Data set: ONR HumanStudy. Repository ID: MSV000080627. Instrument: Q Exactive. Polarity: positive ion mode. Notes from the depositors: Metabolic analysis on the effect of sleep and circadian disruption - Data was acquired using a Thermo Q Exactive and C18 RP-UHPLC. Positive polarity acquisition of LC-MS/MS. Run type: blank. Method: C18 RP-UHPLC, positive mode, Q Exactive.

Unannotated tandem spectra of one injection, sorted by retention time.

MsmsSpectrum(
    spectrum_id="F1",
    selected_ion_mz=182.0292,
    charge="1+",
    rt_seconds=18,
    msms=[
    (72.9373, 8),
    (90.9476, 5),
    (113.9637, 75),
    (116.9661, 12),
    (130.9819, 17),
    (131.9742, 36),
    (141.9586, 14),
    (144.9974, 13),
    (156.9974, 7),
    (159.0130, 100),
    (159.9690, 19),
    (160.0133, 12)
]
)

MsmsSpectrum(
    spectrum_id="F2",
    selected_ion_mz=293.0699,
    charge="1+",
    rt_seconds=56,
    msms=[
    (66.0350, 3),
    (132.0671, 7),
    (159.7990, 3),
    (160.0618, 11),
    (170.0427, 3),
    (212.0836, 5),
    (252.9167, 6),
    (272.7541, 3),
    (293.0694, 100)
]
)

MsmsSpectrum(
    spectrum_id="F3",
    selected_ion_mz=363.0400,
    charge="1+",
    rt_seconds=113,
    msms=[
    (84.9605, 13),
    (180.0465, 9),
    (208.0395, 34),
    (226.0529, 14),
    (279.0949, 13),
    (317.0417, 5),
    (323.0587, 5),
    (335.0469, 32),
    (336.0568, 9),
    (353.0587, 100),
    (354.0676, 20),
    (363.0423, 42)
]
)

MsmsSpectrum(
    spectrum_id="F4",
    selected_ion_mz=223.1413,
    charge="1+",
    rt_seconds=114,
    msms=[
    (113.9637, 6),
    (119.0504, 1),
    (131.9759, 2),
    (141.9584, 5),
    (155.9746, 11),
    (156.9845, 3),
    (159.9711, 6),
    (174.9943, 2),
    (176.9809, 14),
    (177.9567, 7),
    (194.9942, 2),
    (199.9967, 14),
    (200.9727, 8),
    (223.1416, 100)
]
)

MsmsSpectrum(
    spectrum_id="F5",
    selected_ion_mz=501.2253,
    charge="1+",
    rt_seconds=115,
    msms=[
    (223.1415, 100),
    (224.1449, 12),
    (301.0719, 42),
    (302.0749, 7)
]
)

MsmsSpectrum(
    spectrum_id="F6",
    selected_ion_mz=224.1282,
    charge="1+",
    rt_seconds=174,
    msms=[
    (84.9598, 31),
    (113.9637, 25),
    (117.9810, 14),
    (141.9605, 18),
    (143.9972, 22),
    (155.9747, 34),
    (158.0831, 12),
    (159.9690, 22),
    (161.9473, 12),
    (161.9698, 26),
    (162.0074, 59),
    (177.9567, 21),
    (200.9723, 27),
    (224.1279, 100)
]
)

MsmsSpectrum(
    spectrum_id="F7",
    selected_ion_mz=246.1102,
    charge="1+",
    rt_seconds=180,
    msms=[
    (87.0444, 4),
    (109.0656, 4),
    (124.0870, 100),
    (128.9518, 4),
    (175.0759, 4),
    (176.9746, 11),
    (204.9300, 4),
    (206.9509, 4),
    (224.9610, 5),
    (246.1110, 65)
]
)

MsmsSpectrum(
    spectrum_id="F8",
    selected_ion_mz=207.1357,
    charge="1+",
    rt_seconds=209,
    msms=[
    (84.9597, 100),
    (102.9702, 22),
    (120.9809, 10),
    (125.9862, 18),
    (143.9968, 50),
    (162.0071, 6)
]
)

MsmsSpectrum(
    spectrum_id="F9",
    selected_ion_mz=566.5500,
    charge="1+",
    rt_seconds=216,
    msms=[
    (57.9297, 4),
    (82.0657, 13),
    (84.0265, 5),
    (85.9172, 6),
    (90.0986, 5),
    (97.9080, 5),
    (172.1184, 5),
    (236.2407, 47),
    (237.2412, 6),
    (254.2505, 7),
    (264.2681, 100),
    (265.2760, 25),
    (319.2023, 7)
]
)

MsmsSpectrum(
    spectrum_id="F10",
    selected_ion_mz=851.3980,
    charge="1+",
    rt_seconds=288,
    msms=[
    (84.0812, 4),
    (86.0971, 11),
    (184.0733, 73),
    (437.1931, 100),
    (438.1976, 22),
    (575.5129, 12)
]
)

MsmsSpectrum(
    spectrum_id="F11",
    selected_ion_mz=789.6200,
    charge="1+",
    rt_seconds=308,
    msms=[
    (86.0964, 11),
    (124.9998, 5),
    (184.0733, 100),
    (185.0768, 20),
    (186.0777, 9)
]
)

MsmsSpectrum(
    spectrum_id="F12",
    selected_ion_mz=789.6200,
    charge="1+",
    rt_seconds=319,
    msms=[
    (86.0963, 11),
    (124.9998, 5),
    (184.0732, 100),
    (185.0768, 21),
    (186.0776, 9)
]
)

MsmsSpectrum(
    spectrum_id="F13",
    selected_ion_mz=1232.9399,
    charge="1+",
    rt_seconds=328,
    msms=[
    (86.0964, 28),
    (146.9839, 18),
    (184.0733, 100)
]
)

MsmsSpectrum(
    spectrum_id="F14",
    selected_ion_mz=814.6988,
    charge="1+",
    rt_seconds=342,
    msms=[
    (86.0963, 11),
    (124.9997, 5),
    (184.0732, 100),
    (185.0767, 11)
]
)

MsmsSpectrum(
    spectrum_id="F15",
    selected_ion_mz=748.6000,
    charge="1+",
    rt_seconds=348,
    msms=[
    (86.0964, 10),
    (124.9998, 4),
    (184.0733, 100),
    (185.0768, 12)
]
)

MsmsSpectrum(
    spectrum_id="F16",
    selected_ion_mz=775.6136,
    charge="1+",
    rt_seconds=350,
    msms=[
    (86.0964, 11),
    (124.9998, 5),
    (184.0733, 100),
    (185.0769, 12)
]
)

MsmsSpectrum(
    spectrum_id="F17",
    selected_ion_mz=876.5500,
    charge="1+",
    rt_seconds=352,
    msms=[
    (86.0964, 20),
    (146.9817, 23),
    (184.0733, 100),
    (185.0768, 4)
]
)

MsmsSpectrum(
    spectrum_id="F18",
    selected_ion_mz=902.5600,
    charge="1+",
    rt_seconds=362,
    msms=[
    (86.0963, 45),
    (146.9817, 78),
    (184.0733, 100),
    (185.0785, 7),
    (651.5437, 8),
    (652.6121, 7),
    (834.6135, 7)
]
)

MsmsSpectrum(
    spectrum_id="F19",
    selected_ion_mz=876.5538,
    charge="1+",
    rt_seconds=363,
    msms=[
    (86.0963, 28),
    (146.9816, 45),
    (184.0732, 100),
    (625.5146, 5)
]
)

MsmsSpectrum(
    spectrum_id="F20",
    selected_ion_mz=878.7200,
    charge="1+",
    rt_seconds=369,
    msms=[
    (86.0963, 13),
    (146.9817, 11),
    (184.0733, 100),
    (185.0769, 8)
]
)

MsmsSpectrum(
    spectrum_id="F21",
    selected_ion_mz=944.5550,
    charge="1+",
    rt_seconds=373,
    msms=[
    (81.0703, 4),
    (86.0963, 42),
    (146.9817, 100),
    (184.0741, 5),
    (625.5253, 11),
    (808.5923, 4),
    (809.5975, 5)
]
)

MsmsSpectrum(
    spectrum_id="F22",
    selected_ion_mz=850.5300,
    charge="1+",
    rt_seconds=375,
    msms=[
    (86.0963, 21),
    (124.9998, 5),
    (146.9816, 17),
    (184.0732, 100),
    (185.0768, 6)
]
)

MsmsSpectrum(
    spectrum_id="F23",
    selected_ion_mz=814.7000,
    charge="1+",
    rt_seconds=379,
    msms=[
    (86.0963, 11),
    (124.9998, 5),
    (184.0732, 100),
    (185.0768, 12)
]
)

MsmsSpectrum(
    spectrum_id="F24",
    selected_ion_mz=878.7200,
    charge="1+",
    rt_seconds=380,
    msms=[
    (86.0964, 14),
    (146.9817, 14),
    (167.0704, 4),
    (184.0733, 100),
    (185.0767, 7),
    (431.3521, 5)
]
)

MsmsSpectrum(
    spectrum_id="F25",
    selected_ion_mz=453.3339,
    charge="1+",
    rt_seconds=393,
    msms=[
    (187.0364, 100),
    (188.0401, 10),
    (453.3333, 22)
]
)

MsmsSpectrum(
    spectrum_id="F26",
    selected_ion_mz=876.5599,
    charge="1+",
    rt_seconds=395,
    msms=[
    (86.0964, 36),
    (95.0854, 5),
    (146.9817, 73),
    (184.0733, 100),
    (185.0770, 5),
    (625.5142, 10),
    (626.5158, 4),
    (808.5829, 5)
]
)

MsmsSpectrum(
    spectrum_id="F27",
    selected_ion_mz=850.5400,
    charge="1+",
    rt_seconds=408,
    msms=[
    (86.0964, 22),
    (124.9999, 5),
    (146.9818, 26),
    (184.0733, 100),
    (185.0768, 6)
]
)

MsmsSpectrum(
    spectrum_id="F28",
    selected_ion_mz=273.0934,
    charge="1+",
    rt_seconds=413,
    msms=[
    (89.8937, 1),
    (267.7942, 1),
    (273.0937, 100)
]
)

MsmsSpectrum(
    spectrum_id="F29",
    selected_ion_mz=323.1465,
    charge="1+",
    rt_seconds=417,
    msms=[
    (71.0860, 5),
    (83.0864, 5),
    (87.0446, 11),
    (90.9773, 9),
    (121.1019, 5),
    (255.0598, 6),
    (271.2015, 5),
    (282.3180, 6),
    (323.1454, 100)
]
)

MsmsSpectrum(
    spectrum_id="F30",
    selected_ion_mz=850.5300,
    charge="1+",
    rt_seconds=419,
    msms=[
    (86.0964, 24),
    (125.0012, 5),
    (146.9817, 29),
    (184.0733, 100),
    (185.0772, 5)
]
)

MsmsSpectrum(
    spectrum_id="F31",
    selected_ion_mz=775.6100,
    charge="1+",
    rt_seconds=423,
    msms=[
    (86.0964, 11),
    (124.9999, 4),
    (184.0733, 100),
    (185.0768, 12)
]
)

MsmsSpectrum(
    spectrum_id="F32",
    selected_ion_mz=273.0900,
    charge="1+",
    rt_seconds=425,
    msms=[
    (87.0447, 2),
    (133.8700, 1),
    (150.1040, 3),
    (158.1455, 1),
    (211.7918, 1),
    (273.0937, 100)
]
)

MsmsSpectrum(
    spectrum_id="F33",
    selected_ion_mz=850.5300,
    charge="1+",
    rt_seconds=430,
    msms=[
    (86.0963, 27),
    (125.0013, 5),
    (146.9816, 29),
    (184.0732, 100),
    (185.0766, 7)
]
)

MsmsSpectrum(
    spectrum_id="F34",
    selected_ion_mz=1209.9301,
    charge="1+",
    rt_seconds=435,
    msms=[
    (69.0704, 4),
    (86.0965, 44),
    (87.0428, 4),
    (87.1004, 5),
    (146.9819, 64),
    (184.0735, 100),
    (185.0786, 7),
    (288.2878, 4),
    (1079.7183, 5)
]
)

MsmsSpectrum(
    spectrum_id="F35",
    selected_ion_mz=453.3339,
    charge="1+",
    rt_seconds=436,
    msms=[
    (187.0366, 100),
    (188.0427, 16),
    (413.2719, 9),
    (453.3333, 26)
]
)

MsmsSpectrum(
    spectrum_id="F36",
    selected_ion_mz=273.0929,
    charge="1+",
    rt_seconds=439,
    msms=[
    (66.0645, 1),
    (87.0444, 2),
    (150.1037, 2),
    (273.0935, 100)
]
)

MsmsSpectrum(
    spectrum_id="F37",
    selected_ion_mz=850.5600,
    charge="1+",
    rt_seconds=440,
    msms=[
    (86.0964, 26),
    (125.0011, 4),
    (146.9817, 32),
    (184.0733, 100),
    (185.0769, 6)
]
)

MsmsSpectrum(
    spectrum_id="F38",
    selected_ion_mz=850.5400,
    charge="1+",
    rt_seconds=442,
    msms=[
    (86.0964, 26),
    (146.9817, 29),
    (184.0733, 100),
    (185.0768, 5)
]
)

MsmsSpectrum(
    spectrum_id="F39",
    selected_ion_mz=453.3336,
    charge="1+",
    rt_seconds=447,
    msms=[
    (187.0366, 100),
    (188.0421, 11),
    (413.2733, 4),
    (453.3329, 23)
]
)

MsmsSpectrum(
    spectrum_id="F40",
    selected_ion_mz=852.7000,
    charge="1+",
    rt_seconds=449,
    msms=[
    (86.0963, 19),
    (125.0012, 5),
    (146.9819, 12),
    (184.0732, 100),
    (185.0776, 7)
]
)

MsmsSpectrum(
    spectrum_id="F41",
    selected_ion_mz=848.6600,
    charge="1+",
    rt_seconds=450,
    msms=[
    (86.0964, 27),
    (125.0001, 5),
    (146.9817, 29),
    (184.0732, 100)
]
)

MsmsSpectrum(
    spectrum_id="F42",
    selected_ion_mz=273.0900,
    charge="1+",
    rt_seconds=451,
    msms=[
    (72.1070, 1),
    (87.0448, 2),
    (101.9706, 1),
    (273.0937, 100)
]
)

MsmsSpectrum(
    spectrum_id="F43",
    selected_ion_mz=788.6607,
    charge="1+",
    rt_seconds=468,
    msms=[
    (86.0963, 11),
    (124.9997, 5),
    (184.0732, 100),
    (185.0768, 13)
]
)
